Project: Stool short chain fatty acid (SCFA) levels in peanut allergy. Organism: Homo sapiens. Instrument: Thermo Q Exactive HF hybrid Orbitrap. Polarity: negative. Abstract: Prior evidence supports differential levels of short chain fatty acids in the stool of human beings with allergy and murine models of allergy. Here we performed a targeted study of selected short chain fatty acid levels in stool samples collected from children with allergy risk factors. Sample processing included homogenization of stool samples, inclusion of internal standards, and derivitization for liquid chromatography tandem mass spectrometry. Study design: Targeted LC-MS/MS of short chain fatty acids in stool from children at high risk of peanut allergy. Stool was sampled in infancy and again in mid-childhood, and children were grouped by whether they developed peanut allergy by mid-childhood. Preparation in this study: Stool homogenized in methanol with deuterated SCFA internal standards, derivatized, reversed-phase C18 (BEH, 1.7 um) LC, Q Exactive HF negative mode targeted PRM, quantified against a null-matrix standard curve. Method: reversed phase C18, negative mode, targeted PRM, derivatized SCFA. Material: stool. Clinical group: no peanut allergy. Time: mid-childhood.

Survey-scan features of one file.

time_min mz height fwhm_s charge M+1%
7.77 266.0784 1.4e4 4 - -
7.77 283.0686 7.4e3 4 - -
7.77 376.1629 5.9e3 1 - -
7.77 256.0495 4.8e3 3 - -
7.78 174.9963 1.1e4 3 - -
7.78 181.0157 7.3e3 3 - -
7.78 235.9903 7.8e3 3 - -
7.78 317.8923 7.6e3 59 - -
7.78 157.0861 4.8e3 7 - -
7.79 373.9054 5.4e3 15 - -
7.79 339.2001 5.2e3 2 - -
7.79 389.8918 5.7e3 14 - -
7.80 209.8333 1.3e4 60 - -
7.80 182.8993 1.3e4 65 - -
7.80 267.8870 5.5e3 27 - -
7.80 202.9179 5.4e3 7 - -
7.80 207.8776 4.9e3 9 - -
7.80 257.1395 1.2e4 23 - -
7.80 344.1257 6.5e3 9 - -
7.81 297.0803 1.2e4 14 - -
7.81 369.8611 6.3e3 29 - -
7.81 241.1080 6.0e3 9 - -
7.81 187.0605 5.4e3 2 - -
7.82 289.0931 9.9e3 15 - -
7.82 235.9901 8.4e3 4 - -
7.82 229.1443 7.1e3 16 - -
7.82 171.8310 5.5e3 1 - -
7.82 201.0763 5.2e3 7 - -
7.83 174.9963 1.2e4 5 - -
7.83 181.0156 7.4e3 4 - -
7.83 184.8951 4.8e3 7 - -
7.83 267.9213 8.6e3 3 - -
7.83 242.8747 6.2e3 2 - -
7.83 386.8626 5.2e3 6 - -
7.83 193.9261 5.0e3 3 - -
7.83 384.8847 4.9e3 29 - -
7.84 165.8935 7.5e3 62 - -
7.84 151.0391 5.8e3 14 - -
7.84 444.8914 5.4e3 14 - -
7.84 273.1346 5.1e3 16 - -
7.84 244.8880 5.1e3 15 - -
7.84 182.8959 4.9e3 18 - -
7.85 363.8697 8.6e3 53 - -
7.85 204.9662 5.9e3 5 - -
7.85 329.1066 1.6e4 9 - -
7.85 200.9190 7.0e3 63 - -
7.86 271.1189 5.2e3 6 - -
7.86 313.1117 6.8e3 9 - -
7.86 417.9253 6.2e3 11 - -
7.86 468.8970 5.1e3 8 - -
7.86 425.1256 4.9e3 3 - -
7.87 265.1479 5.2e3 2 - -
7.87 160.9346 6.8e3 35 - -
7.87 171.8312 6.4e3 3 - -
7.87 385.8802 5.4e3 7 - -
7.88 259.0136 5.2e3 2 - -
7.88 187.8881 5.0e3 4 - -
7.88 187.0605 5.0e3 4 - -
7.88 202.1161 1.4e4 10 - -
7.88 341.1429 2.1e4 17 1 23
7.88 168.0294 8.3e3 26 - -
7.88 179.9020 5.8e3 17 - -
7.88 352.8726 5.2e3 2 - -
7.89 343.8938 5.9e3 27 - -
7.89 390.9017 5.0e3 18 - -
7.90 226.9004 5.6e3 4 - -
7.90 316.0707 5.5e3 3 - -
7.90 343.0898 1.5e4 3 - -
7.90 235.9903 8.4e3 4 - -
7.90 181.0157 7.4e3 4 - -
7.90 242.8747 6.3e3 2 - -
7.91 273.0632 2.4e4 3 - -
7.91 174.9964 1.3e4 4 - -
7.91 339.1272 8.5e3 10 - -
7.91 188.8870 6.0e3 17 - -
7.91 291.0828 7.5e3 10 - -
7.91 219.9498 5.6e3 9 - -
7.91 187.8882 6.4e3 3 - -
7.92 358.1414 7.2e3 22 - -
7.92 171.8312 6.2e3 8 - -
7.92 266.9101 6.2e3 32 - -
7.92 299.1495 5.8e3 36 - -
7.92 417.9254 5.2e3 5 - -
7.92 395.1149 5.1e3 4 - -
7.93 190.9467 7.6e3 50 - -
7.93 345.8643 6.6e3 31 - -
7.93 234.1579 6.3e3 64 - -
7.93 161.0447 4.9e3 14 - -
7.93 174.9140 1.3e4 3 - -
7.93 362.8757 9.4e3 41 - -
7.93 373.9054 4.9e3 9 - -
7.94 223.0949 2.1e4 10 - -
7.94 261.8510 1.5e4 65 - -
7.94 298.8874 9.7e3 64 - -
7.94 267.9088 9.4e3 48 - -
7.94 259.0137 5.4e3 5 - -
7.94 159.1017 1.3e4 12 - -
7.94 202.9605 6.0e3 8 - -
7.94 358.1778 5.7e3 3 - -
7.94 430.8610 5.5e3 20 - -
7.94 398.8868 5.5e3 24 - -
7.94 271.1190 5.5e3 7 - -
7.95 298.1297 8.2e3 11 - -
7.95 390.8747 6.6e3 35 - -
7.95 212.0197 5.1e3 4 - -
7.95 307.8561 4.9e3 2 - -
7.95 223.0914 1.3e4 3 - -
7.95 252.0125 5.2e3 2 - -
7.96 175.9926 1.8e4 4 - -
7.96 174.9964 1.2e4 4 - -
7.96 235.9904 8.9e3 3 - -
7.96 181.0157 7.9e3 4 - -
7.96 283.1011 5.3e3 8 - -
7.96 385.8802 5.0e3 2 - -
7.96 184.0244 2.1e4 4 - -
7.96 206.0067 1.7e4 4 - -
7.96 349.0791 1.5e4 4 - -
7.96 266.9478 1.0e4 4 - -
7.96 354.0710 9.6e3 4 - -
7.96 273.9235 5.6e3 6 - -
7.97 308.8902 1.0e4 4 - -
7.97 201.0148 9.6e3 4 - -
7.97 242.8747 8.3e3 2 - -
7.97 328.9477 6.9e3 3 - -
7.97 342.1464 5.0e3 2 - -
7.97 187.0605 4.9e3 4 - -
7.97 322.0601 9.7e3 3 - -
7.97 193.0864 9.7e3 4 - -
7.98 325.1116 1.2e4 12 - -
7.98 325.1660 7.7e3 5 - -
7.98 320.8864 5.5e3 7 - -
7.98 433.8369 5.0e3 9 - -
7.98 255.0333 5.3e3 4 - -
7.99 365.8892 6.7e3 4 - -
7.99 436.8773 1.3e4 65 - -
7.99 174.9975 9.7e3 2 - -
7.99 181.0167 5.9e3 2 - -
7.99 430.9286 5.2e3 11 - -
7.99 239.0923 5.1e3 3 - -
7.99 424.8184 5.0e3 1 - -
8.00 235.9917 6.6e3 2 - -
8.00 344.1256 5.0e3 2 - -
8.01 169.0498 5.0e3 5 - -
8.02 299.0960 1.6e4 5 - -
8.02 379.1564 9.7e3 27 - -
8.02 245.1393 7.7e3 3 - -
8.02 160.9346 6.4e3 3 - -
8.02 162.9116 6.3e3 63 - -
8.02 313.1651 6.0e3 23 - -
8.02 392.8699 5.9e3 15 - -
8.02 231.0872 5.6e3 16 - -
8.02 248.0676 5.5e3 1 - -
8.03 185.9154 1.0e4 57 - -
8.03 174.0013 8.5e3 64 - -
8.03 242.8747 5.9e3 2 - -
8.03 327.1804 5.2e3 2 - -
8.03 237.9242 6.6e3 4 - -
8.03 236.9361 5.2e3 2 - -
8.03 306.9378 5.1e3 10 - -
8.03 201.9056 1.2e4 52 - -
8.03 282.9537 7.4e3 48 - -
8.03 286.9123 6.8e3 10 - -
8.03 376.1517 6.0e3 1 - -
8.04 175.9679 1.1e4 28 - -
8.04 371.1537 8.7e3 5 - -
8.04 294.9855 8.0e3 8 - -
8.04 197.0814 6.3e3 2 - -
8.05 228.1136 2.1e4 1 - -
8.05 326.1878 1.7e4 18 - -
8.05 364.1347 1.0e4 2 - -
8.05 393.1722 1.6e4 1 - -
8.06 396.8913 1.6e4 43 - -
8.06 172.0971 9.5e3 2 - -
8.07 294.9149 2.5e4 4 - -
8.07 313.1235 2.3e4 3 - -
8.07 401.0276 2.1e4 4 - -
8.07 334.0251 1.9e4 3 - -
8.08 440.8894 2.6e4 4 - -
8.08 307.0316 2.6e4 3 - -
8.08 325.0322 2.2e4 4 - -
8.08 368.0346 2.1e4 3 - -
8.08 263.0052 2.1e4 2 - -
8.08 333.0348 1.8e4 4 - -
8.08 357.1861 2.5e4 4 - -
8.08 427.9885 2.5e4 5 - -
8.08 395.0201 2.0e4 5 - -
8.08 459.1581 1.7e4 5 - -
8.09 263.1571 2.3e4 4 - -
8.09 288.9366 1.8e4 5 - -
8.09 196.9441 1.5e4 6 - -
8.10 401.9257 2.2e4 4 - -
8.11 433.8716 1.6e4 6 - -
8.11 484.1800 2.5e4 2 - -
8.11 308.9164 2.0e4 7 - -
8.11 201.9057 1.5e4 4 - -
8.12 150.9819 2.1e4 2 - -
8.12 268.0940 1.9e4 2 - -
8.12 197.9397 2.5e4 4 - -
8.12 247.9234 1.4e4 3 - -
8.13 159.1018 1.5e4 4 - -
8.13 250.1448 1.4e4 3 - -
8.13 322.8869 1.2e4 3 - -
8.13 160.9146 9.7e3 3 - -
8.13 154.9227 8.6e3 2 - -
8.13 308.1254 2.5e4 2 - -
8.13 267.8481 1.2e4 1 - -
8.13 343.8672 1.2e4 4 - -
8.13 185.0813 1.1e4 3 - -
8.13 230.8996 1.0e4 2 - -
8.13 196.9213 8.4e3 3 - -
8.13 358.1414 7.7e3 3 - -
8.13 288.9004 5.7e3 1 - -
8.13 207.8364 2.0e4 3 - -
8.13 255.9218 1.6e4 1 - -
8.13 318.9792 1.4e4 2 - -
8.13 399.9202 9.6e3 2 - -
8.13 209.8333 8.7e3 2 - -
8.13 198.0788 8.1e3 3 - -
8.13 318.8749 8.0e3 1 - -
8.13 282.9497 7.8e3 1 - -
8.13 390.8744 6.8e3 2 - -
8.13 216.9189 6.0e3 1 - -
8.14 349.9376 2.4e4 6 - -
8.14 197.9226 1.7e4 4 - -
8.14 309.8796 1.6e4 2 - -
8.14 265.8898 1.2e4 3 - -
8.14 162.8926 1.2e4 3 - -
8.14 280.0939 1.1e4 2 - -
8.14 292.1282 8.6e3 2 - -
8.14 202.9860 8.3e3 2 - -
8.14 160.9346 7.8e3 2 - -
8.14 391.8971 7.2e3 2 - -
8.14 205.8392 2.2e4 2 - -
8.14 228.1253 1.6e4 2 - -
8.14 188.9325 8.3e3 2 - -
8.14 214.1070 7.3e3 2 - -
8.14 157.0497 7.3e3 2 - -
8.14 292.9868 6.9e3 1 - -
8.14 309.8565 6.5e3 2 - -
8.14 488.8288 6.1e3 2 - -
8.14 297.0802 5.6e3 1 - -
8.14 305.9176 5.3e3 1 - -
8.15 265.1480 9.4e3 2 - -
8.15 211.0972 9.1e3 3 - -
8.15 325.8623 8.6e3 2 - -
8.15 325.9011 8.5e3 2 - -
8.15 242.8745 7.2e3 1 - -
8.15 364.8780 6.4e3 2 - -
8.15 265.1091 2.4e4 3 - -
8.15 296.8903 1.3e4 3 - -
8.15 438.8742 1.0e4 2 - -
8.15 265.9105 1.0e4 3 - -
8.15 171.1019 9.2e3 2 - -
8.16 274.9603 9.1e3 3 - -
8.16 329.8387 6.6e3 2 - -
8.16 207.9840 5.9e3 2 - -
8.16 430.9287 5.1e3 1 - -
8.16 305.0335 1.3e4 3 - -
8.16 362.1725 1.2e4 2 - -
8.16 429.8599 1.1e4 3 - -
8.16 390.9018 9.3e3 2 - -
8.16 243.9561 8.3e3 2 - -
8.16 411.8939 7.6e3 3 - -
8.16 199.9391 7.4e3 2 - -
8.16 462.8793 6.1e3 1 - -
8.16 318.9998 1.2e4 1 - -
8.16 254.9055 9.6e3 3 - -
8.16 255.0695 9.0e3 2 - -
8.17 182.9767 2.2e4 3 - -
8.17 317.0561 1.8e4 3 - -
8.17 427.9884 2.6e4 5 - -
8.17 324.9988 1.9e4 2 - -
8.17 400.9096 1.4e4 2 - -
8.17 489.2051 1.3e4 1 - -
8.18 324.0876 2.3e4 4 - -
8.18 333.0348 1.7e4 2 - -
8.18 176.8165 1.6e4 3 - -
8.18 168.9481 1.3e4 2 - -
8.18 317.9512 1.8e4 3 - -
8.19 235.9441 2.6e4 69 - -
8.19 211.1276 2.2e4 4 - -
8.19 325.0322 2.1e4 5 - -
8.19 400.0143 2.0e4 3 - -
8.19 394.8914 1.4e4 5 - -
8.20 232.9348 2.7e4 26 - -
8.20 254.9169 2.4e4 33 - -
8.20 357.1861 2.1e4 4 - -
8.20 288.9365 2.1e4 3 - -
8.20 154.9177 1.7e4 9 - -
8.20 361.9981 2.6e4 4 - -
8.20 327.0011 2.1e4 4 - -
8.20 225.5719 1.9e4 5 - -
8.21 334.0249 2.3e4 4 - -
8.21 294.9148 2.1e4 4 - -
8.21 436.0220 2.0e4 4 - -
8.22 254.9265 2.6e4 6 - -
8.22 324.0136 2.6e4 3 - -
8.22 321.9847 1.7e4 3 - -
8.23 481.1611 2.3e4 3 - -
8.23 208.9318 1.8e4 3 - -
8.24 197.9397 2.4e4 39 - -
8.24 187.0969 2.3e4 63 - -
8.24 442.8943 2.2e4 67 - -
8.24 165.0185 1.9e4 7 - -
8.24 162.8926 1.2e4 5 - -
8.24 181.9464 1.4e4 2 - -
8.24 312.1203 1.2e4 2 - -
8.25 226.9273 2.4e4 62 - -
8.25 228.1884 1.9e4 1 - -
8.25 231.3308 1.6e4 1 - -
8.25 322.9140 1.6e4 3 - -
8.25 325.9012 1.1e4 19 - -
8.25 248.9093 1.1e4 4 - -
8.25 316.9062 1.0e4 2 - -
8.25 207.9756 8.6e3 15 - -
8.25 185.0061 7.7e3 59 - -
8.25 158.0813 2.4e4 63 - -
8.25 214.1071 1.5e4 8 - -
8.25 243.1237 1.2e4 4 - -
8.25 333.8986 1.1e4 55 - -
8.25 356.9824 1.1e4 2 - -
8.25 180.9295 9.8e3 9 - -
8.25 182.9879 9.7e3 3 - -
8.25 174.0013 8.4e3 27 - -
8.26 327.9213 2.3e4 63 - -
8.26 301.9184 1.6e4 46 - -
8.26 253.9550 1.6e4 60 - -
8.26 241.0539 1.0e4 28 - -
8.26 282.9537 8.2e3 13 - -
8.26 390.9018 6.6e3 11 - -
8.26 298.8874 1.1e4 7 - -
8.26 181.0158 8.9e3 2 - -
8.26 254.9056 7.2e3 36 - -
8.26 190.9040 7.2e3 35 - -
8.27 172.9364 1.9e4 62 - -
8.27 232.7634 1.2e4 6 - -
8.27 299.1324 1.1e4 6 - -
8.27 351.9011 7.1e3 11 - -
8.27 411.8551 6.7e3 10 - -
8.27 322.8930 6.5e3 3 - -
8.27 183.0268 6.3e3 17 - -
8.27 160.8412 5.0e3 20 - -
8.27 343.9062 1.8e4 61 - -
8.27 176.8165 1.7e4 22 - -
8.27 273.9185 1.2e4 58 - -
8.27 234.7612 8.1e3 1 - -
8.27 187.1333 5.6e3 5 - -
8.27 220.9126 1.3e4 61 - -
8.27 240.9107 7.4e3 13 - -
8.27 215.0922 7.4e3 12 - -
8.27 168.0294 7.1e3 18 - -
8.27 444.8915 5.5e3 3 - -
8.28 186.9288 2.1e4 60 - -
8.28 292.9869 6.7e3 58 - -
8.28 288.9005 6.3e3 57 - -
8.28 187.8882 6.2e3 4 - -
8.28 321.1921 6.1e3 6 - -
8.28 169.0498 5.0e3 4 - -
8.28 266.9239 2.7e4 61 - -
8.28 197.9226 1.9e4 60 - -
8.28 296.8903 1.6e4 60 - -
8.28 163.9405 7.6e3 26 - -
8.28 318.9523 5.4e3 5 - -
8.29 445.1118 9.4e3 2 - -
8.29 305.9178 8.0e3 58 - -
8.29 198.0788 7.1e3 55 - -
8.29 386.8627 6.1e3 3 - -
8.29 387.8759 5.5e3 8 - -
8.29 162.8383 5.2e3 3 - -
8.29 204.9663 5.1e3 2 - -
8.29 174.9963 1.2e4 3 - -
8.29 242.8747 9.9e3 2 - -
8.29 181.0156 7.4e3 3 - -
8.29 218.9341 6.8e3 12 - -
8.29 174.9257 5.4e3 3 - -
8.29 210.9496 5.3e3 3 - -
8.30 326.9039 1.6e4 40 - -
8.30 330.8993 1.4e4 61 - -
8.30 327.9740 1.0e4 60 - -
8.30 288.9534 8.4e3 26 - -
8.30 156.8945 8.1e3 60 - -
8.30 358.8612 6.7e3 2 - -
8.30 321.9427 5.1e3 4 - -
8.30 392.8699 5.1e3 7 - -
8.30 245.1030 6.4e3 5 - -
8.30 290.9034 5.9e3 21 - -
8.30 432.8656 5.1e3 13 - -
8.30 244.9395 5.0e3 6 - -
8.30 389.8919 4.9e3 3 - -
8.31 225.0466 1.8e4 3 - -
8.31 187.8730 6.6e3 19 - -
8.31 292.8706 6.3e3 10 - -
8.31 153.9324 6.3e3 5 - -
8.31 204.9562 6.1e3 8 - -
8.31 255.0333 5.4e3 30 - -
8.31 402.8991 5.3e3 2 - -
8.31 345.9019 4.8e3 3 - -
8.31 247.9236 1.5e4 58 - -
8.31 391.0451 6.1e3 6 - -
8.31 207.0507 5.1e3 5 - -
